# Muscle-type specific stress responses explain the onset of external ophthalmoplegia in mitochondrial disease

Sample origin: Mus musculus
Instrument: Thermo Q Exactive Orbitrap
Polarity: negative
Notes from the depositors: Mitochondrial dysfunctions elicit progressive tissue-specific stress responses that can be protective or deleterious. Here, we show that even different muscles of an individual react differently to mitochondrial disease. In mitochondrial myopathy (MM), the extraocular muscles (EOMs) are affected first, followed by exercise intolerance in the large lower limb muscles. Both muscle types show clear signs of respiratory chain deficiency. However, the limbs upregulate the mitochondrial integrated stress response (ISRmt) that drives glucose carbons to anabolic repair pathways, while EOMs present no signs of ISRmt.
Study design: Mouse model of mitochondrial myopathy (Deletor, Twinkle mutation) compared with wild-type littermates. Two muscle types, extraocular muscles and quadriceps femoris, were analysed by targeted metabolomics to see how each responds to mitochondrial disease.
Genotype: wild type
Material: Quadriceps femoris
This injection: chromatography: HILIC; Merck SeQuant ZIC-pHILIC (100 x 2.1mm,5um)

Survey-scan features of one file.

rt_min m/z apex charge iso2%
0.09 60.996 2.4e6 - -
0.11 60.981 5.0e6 - -
0.27 91.668 1.8e5 - -
0.33 60.980 8.5e6 - -
0.33 103.015 3.7e5 - -
0.53 116.929 2.9e5 - -
0.53 440.860 1.8e5 - -
0.57 60.011 5.7e5 - -
0.59 213.079 2.4e5 - -
0.61 61.005 8.4e6 - -
0.61 347.886 4.2e5 - -
0.63 56.996 3.1e6 - -
0.63 96.970 2.9e5 - -
0.63 135.971 2.2e5 - -
0.65 61.006 4.4e6 - -
0.65 59.025 1.9e5 - -
0.69 85.030 3.8e5 - -
0.69 75.009 2.6e5 - -
0.73 60.022 4.6e5 - -
0.75 227.202 2.3e5 - -
0.77 59.014 2.9e6 - -
0.85 143.108 3.9e5 - -
0.93 122.968 5.0e6 - -
0.93 135.971 3.3e5 - -
0.95 56.996 3.9e6 - -
0.95 227.202 1.9e5 - -
1.03 60.011 4.8e5 - -
1.04 61.006 6.6e6 - -
1.04 60.990 4.2e6 - -
1.06 75.009 3.2e5 - -
1.08 440.887 2.2e5 - -
1.14 61.006 7.1e6 - -
1.16 121.030 3.2e5 - -
1.18 61.006 8.7e6 - -
1.20 61.005 4.0e6 - -
1.20 100.002 3.0e5 - -
1.22 237.125 3.6e5 - -
1.24 122.968 3.9e6 - -
1.24 80.965 4.3e5 - -
1.26 129.056 4.2e5 - -
1.26 116.072 3.6e5 - -
1.28 60.990 3.6e6 - -
1.28 506.832 3.3e5 - -
1.30 59.025 3.8e5 - -
1.30 378.886 3.3e5 - -
1.34 612.798 3.4e5 - -
1.34 59.025 3.0e5 - -
1.36 400.869 1.2e6 - -
1.38 60.010 1.4e6 - -
1.38 75.009 2.9e5 - -
1.40 96.970 2.2e5 - -
1.42 56.996 4.4e6 - -
1.52 356.904 6.0e5 - -
1.54 347.886 5.1e5 - -
1.54 440.861 4.2e5 - -
1.58 143.108 2.8e5 - -
1.60 56.996 4.3e6 - -
1.60 100.002 3.5e5 - -
1.60 484.850 3.2e5 - -
1.62 60.981 8.7e6 - -
1.62 334.896 1.3e6 - -
1.62 312.914 5.3e5 - -
1.66 61.006 7.7e6 - -
1.66 60.021 4.5e5 - -
1.66 60.012 2.8e5 - -
1.70 61.012 8.0e5 - -
1.70 61.044 5.3e5 - -
1.72 250.940 4.5e5 - -
1.74 129.056 3.2e5 - -
1.77 311.296 2.8e6 1 -
1.79 157.123 5.4e5 - -
1.81 297.280 2.5e6 1 -
1.81 283.248 2.3e6 - -
1.81 402.269 9.1e5 - -
1.83 339.200 1.3e6 - -
1.83 327.233 8.5e5 - -
1.85 325.184 2.9e6 - -
1.85 567.537 1.6e6 - -
1.85 337.331 1.4e6 - -
1.85 641.575 1.2e6 - -
1.87 255.339 4.5e6 - -
1.87 613.544 3.6e6 - -
1.87 265.148 1.8e6 - -
1.87 303.233 1.6e6 - -
1.87 525.489 1.5e6 - -
1.87 401.291 1.3e6 - -
1.87 483.274 7.3e5 - -
1.87 70.818 6.2e5 - -
1.89 539.504 5.9e6 1 -
1.89 279.233 5.4e6 - -
1.89 281.249 5.2e6 1 -
1.89 311.169 3.8e6 - -
1.89 253.218 1.6e6 - -
1.89 277.184 1.5e6 - -
1.89 283.110 1.4e6 - -
1.89 339.216 1.2e6 - -
1.89 329.270 7.7e5 - -
1.89 165.041 6.9e5 - -
1.91 357.301 2.9e6 - -
1.91 63.810 2.8e6 - -
1.91 280.237 1.8e6 - -
1.91 283.228 1.6e6 - -
1.91 285.243 1.2e6 - -
1.91 277.144 8.2e5 - -
1.91 497.458 7.4e5 - -
1.93 269.212 6.2e6 1 -
1.93 336.327 3.2e6 - -
1.93 299.202 2.4e6 - -
1.93 447.134 2.4e6 - -
1.93 295.228 2.2e6 - -
1.93 483.442 1.9e6 - -
1.93 614.547 1.6e6 - -
1.93 275.202 1.4e6 - -
1.93 319.228 1.0e6 - -
1.95 271.228 8.6e6 1 -
1.95 255.215 5.6e6 - -
1.95 255.121 4.1e6 - -
1.95 199.170 2.2e6 - -
1.95 311.223 2.2e6 - -
1.95 435.250 2.0e6 - -
1.95 221.155 1.8e6 - -
1.95 199.053 1.1e6 - -
1.95 213.186 1.1e6 - -
1.97 309.171 4.7e6 1 -
1.97 236.105 2.6e6 - -
1.97 315.254 1.3e6 - -
1.97 243.197 1.3e6 - -
1.99 193.090 2.3e6 - -
1.99 301.217 1.8e6 - -
1.99 377.159 1.3e6 - -
1.99 233.191 7.6e5 - -
2.01 239.060 8.0e5 - -
2.01 215.165 7.1e5 - -
2.01 329.234 6.3e5 - -
2.03 313.239 1.9e6 - -
2.05 524.278 2.3e6 1 -
2.05 171.139 1.2e6 - -
2.05 265.108 8.9e5 - -
2.07 157.123 4.6e6 1 -
2.07 619.291 1.9e6 - -
2.07 217.053 1.6e6 - -
2.07 156.116 1.5e6 - -
2.07 205.160 1.5e6 - -
2.07 187.134 1.1e6 - -
2.07 317.213 1.1e6 - -
2.07 418.318 1.0e6 - -
2.07 213.150 8.9e5 - -
2.07 261.134 5.4e5 - -
2.08 315.197 2.2e6 - -
2.08 249.113 1.7e6 - -
2.08 385.166 1.2e6 - -
2.08 255.127 1.1e6 - -
2.08 331.192 8.0e5 - -
2.10 149.108 1.3e6 - -
2.10 349.202 3.7e5 - -
2.14 201.113 2.0e6 - -
2.14 253.145 1.6e6 - -
2.14 199.134 7.5e5 - -
2.14 476.278 4.6e5 - -
2.16 59.014 3.1e6 - -
2.16 143.108 1.5e6 - -
2.16 159.103 1.2e6 - -
2.16 173.118 7.1e5 - -
2.18 185.118 8.1e5 - -
2.18 177.092 6.3e5 - -
2.22 56.996 4.4e6 - -
2.22 242.176 3.3e6 1 -
2.22 171.103 2.1e6 - -
2.22 223.134 1.2e6 - -
2.22 142.100 9.6e5 - -
2.22 179.072 5.0e5 - -
2.22 165.041 4.5e5 - -
2.24 187.098 1.1e6 - -
2.24 335.223 7.1e5 - -
2.24 288.254 6.3e5 - -
2.24 275.165 3.3e5 - -
2.26 129.092 1.0e6 - -
2.26 315.145 5.0e5 - -
2.26 197.097 3.8e5 - -
2.28 56.996 4.1e6 - -
2.30 195.103 8.0e5 - -
2.30 172.106 2.5e5 - -
2.32 170.119 4.4e5 - -
2.34 145.087 8.3e5 - -
2.34 175.098 6.9e5 - -
2.34 260.223 4.7e5 - -
2.36 87.009 4.4e5 - -
2.36 199.098 3.4e5 - -
2.38 135.092 1.7e6 - -
2.38 300.182 7.1e5 - -
2.38 255.240 3.6e5 - -
2.39 56.996 5.0e6 - -
2.39 188.039 7.3e5 - -
2.39 60.022 3.4e5 - -
2.41 232.192 8.6e5 - -
2.41 120.067 5.4e5 - -
2.41 153.020 5.1e5 - -
2.43 115.077 2.5e6 - -
2.43 129.056 1.8e6 - -
2.43 174.060 8.4e5 - -
2.43 237.125 5.6e5 - -
2.45 121.077 4.5e6 - -
2.45 131.071 2.8e6 - -
2.45 165.056 2.7e6 - -
2.45 157.087 1.9e6 - -
2.45 243.160 1.8e6 - -
2.45 145.051 1.6e6 - -
2.45 143.072 1.6e6 - -
2.45 135.045 1.5e6 - -
2.45 186.114 1.4e6 - -
2.45 202.109 1.4e6 - -
2.45 277.123 1.4e6 - -
2.45 145.984 1.3e6 - -
2.45 187.098 1.0e6 - -
2.45 185.082 9.1e5 - -
2.45 112.986 8.6e5 - -
2.45 149.061 7.5e5 - -
2.45 101.061 7.0e5 - -
2.45 173.082 6.3e5 - -
2.45 229.145 6.2e5 - -
2.45 171.067 4.4e5 - -
2.47 122.968 5.9e6 - -
2.47 241.218 3.6e5 - -
2.51 268.924 3.0e5 - -
2.55 121.030 7.0e6 - -
2.55 140.978 1.5e6 - -
2.55 102.990 3.1e5 - -
2.57 56.996 6.9e6 - -
2.57 184.968 5.0e6 - -
2.57 334.897 2.6e6 - -
2.57 117.056 8.5e5 - -
2.57 151.040 4.7e5 - -
2.57 229.935 3.0e5 - -
2.59 250.940 5.0e5 - -
2.59 60.021 4.8e5 - -
2.59 103.041 4.6e5 - -
2.59 96.989 3.1e5 - -
2.59 59.025 2.7e5 - -
2.61 146.025 2.4e5 - -
2.63 61.005 8.7e6 - -
2.63 138.020 6.5e5 - -
2.63 484.851 5.5e5 - -
2.63 85.030 4.2e5 - -
2.63 57.034 2.5e5 - -
2.65 166.958 7.5e6 - -
2.65 172.992 4.5e5 - -
2.67 294.904 4.0e6 - -
2.67 90.028 8.7e5 - -
2.67 268.924 3.3e5 - -
2.69 206.950 3.4e6 - -
2.69 103.077 2.9e6 - -
2.69 179.012 9.1e5 - -
2.69 91.023 7.9e5 - -
2.69 188.944 3.8e5 - -
2.71 149.001 4.4e6 - -
2.73 162.960 6.6e6 - -
2.73 144.976 3.4e6 - -
2.73 400.869 2.3e6 - -
2.73 440.861 6.0e5 - -
2.74 124.002 1.2e6 - -
2.74 378.886 7.4e5 - -
2.74 612.799 4.6e5 - -
2.74 228.926 3.2e5 - -
2.74 87.046 3.1e5 - -
2.76 122.968 6.9e6 - -
2.76 356.904 9.4e5 - -
2.76 462.868 2.8e5 - -
2.78 80.965 4.0e5 - -
2.80 272.922 2.3e6 - -
2.80 218.104 1.9e6 - -
2.80 100.002 6.1e5 - -
2.80 89.047 2.1e5 - -
2.82 96.989 2.9e5 - -
2.84 336.895 3.4e5 - -
2.84 213.079 2.4e5 - -
2.86 61.006 8.7e6 - -
2.86 166.958 7.8e6 - -
2.86 60.980 7.1e6 - -
2.86 75.009 6.7e6 - -
2.86 140.978 1.5e6 - -
2.88 269.249 2.6e5 - -
2.90 60.980 5.5e6 - -
2.90 312.915 1.1e6 - -
2.90 506.833 7.3e5 - -
2.90 62.013 5.7e5 - -
2.90 440.887 4.8e5 - -
2.90 189.943 4.3e5 - -
2.92 61.006 8.6e6 - -
2.92 130.087 5.1e5 - -
2.92 188.944 3.5e5 - -
2.96 103.015 3.0e5 - -
2.98 122.968 6.8e6 - -
3.02 61.005 6.9e6 - -
3.02 77.013 1.4e6 - -
3.04 60.980 7.3e6 - -
3.04 284.268 2.7e5 - -
3.04 129.017 2.4e5 - -
3.04 166.954 2.3e5 - -
3.08 62.997 7.7e6 - -
3.08 612.799 4.6e5 - -
3.10 60.981 6.6e6 - -
3.10 61.006 6.1e6 - -
3.10 61.006 1.3e6 - -
3.12 59.025 3.4e5 - -
3.12 165.041 3.2e5 - -
3.15 121.041 3.6e6 - -
3.15 116.072 3.5e5 - -
3.15 91.668 1.9e5 - -
3.17 60.010 6.3e5 - -
3.19 91.040 3.6e5 - -
3.21 61.006 6.9e6 - -
3.21 73.030 2.1e5 - -
3.23 76.012 5.7e6 - -
3.23 121.041 4.2e6 - -
3.23 75.026 1.8e6 - -
3.23 115.002 5.8e5 - -
3.25 77.013 2.1e6 - -
3.27 56.996 4.0e6 - -
3.27 71.012 9.0e5 - -
3.27 94.028 2.3e5 - -
3.29 61.006 6.6e6 - -
3.29 60.981 4.3e6 - -
3.31 61.006 6.5e6 - -
3.31 269.248 2.5e5 - -
3.33 75.007 2.6e6 - -
3.33 188.986 2.0e6 - -
3.33 60.998 1.6e6 - -
3.33 60.988 1.5e6 - -
3.33 546.825 2.7e5 - -
3.35 75.015 3.8e5 - -
3.37 61.005 6.4e6 - -
3.37 85.029 1.9e5 - -
3.39 59.985 1.2e6 - -
3.39 62.013 2.1e5 - -
3.41 176.976 2.9e5 - -
3.41 76.013 2.9e5 - -
3.43 74.991 1.5e6 - -
3.45 347.886 8.7e5 - -
3.45 367.882 5.2e5 - -
3.45 389.877 2.4e5 - -
3.45 117.056 1.7e5 - -
3.47 101.025 1.9e5 - -
3.49 59.014 2.5e6 - -
3.51 100.002 2.5e5 - -
3.53 165.041 3.7e5 - -
3.54 60.980 7.0e6 - -
3.56 62.997 7.6e6 - -
3.56 61.006 5.0e6 - -
3.58 59.014 2.8e6 - -
3.58 239.060 3.2e5 - -
3.62 75.012 9.0e5 - -
3.62 94.981 4.4e5 - -
3.68 61.006 7.9e6 - -
3.68 112.986 3.8e5 - -
3.68 300.182 2.3e5 - -
3.70 241.073 9.0e5 - -
3.70 135.971 8.0e5 - -
3.70 91.022 7.1e5 - -
3.70 154.087 5.9e5 - -
3.72 61.006 8.0e6 - -
3.72 125.036 6.3e6 - -
3.72 190.055 4.7e6 - -
3.72 129.056 4.5e6 - -
3.72 178.051 4.5e6 - -
3.72 186.114 4.2e6 - -
3.72 99.009 2.8e6 - -
3.72 243.160 2.5e6 - -
3.72 135.045 2.2e6 - -
3.72 145.051 2.0e6 - -
3.72 134.047 2.0e6 - -
3.72 131.071 1.9e6 - -
3.72 174.023 1.9e6 - -
3.72 237.125 1.8e6 - -
3.72 143.071 1.7e6 - -
3.72 241.083 1.7e6 - -
3.72 135.092 1.3e6 - -
3.72 178.067 1.2e6 - -
3.72 176.039 1.1e6 - -
3.72 165.056 9.8e5 - -
3.72 93.035 9.1e5 - -
3.72 202.109 8.9e5 - -
3.72 144.067 8.9e5 - -
3.72 157.087 8.7e5 - -
3.72 131.035 8.3e5 - -
3.72 185.082 7.3e5 - -
3.72 171.066 6.7e5 - -
3.72 151.040 6.6e5 - -
3.72 157.051 5.3e5 - -
3.72 87.009 3.9e5 - -
3.74 62.997 8.7e6 - -
3.74 60.981 3.2e6 - -
3.74 124.991 2.1e6 - -
3.74 122.038 2.1e6 - -
3.74 133.087 1.4e6 - -
3.74 87.045 1.2e6 - -
3.74 188.002 1.2e6 - -
3.74 129.019 1.2e6 - -
3.74 151.051 4.4e5 - -
3.74 173.082 4.2e5 - -
3.74 73.030 2.7e5 - -
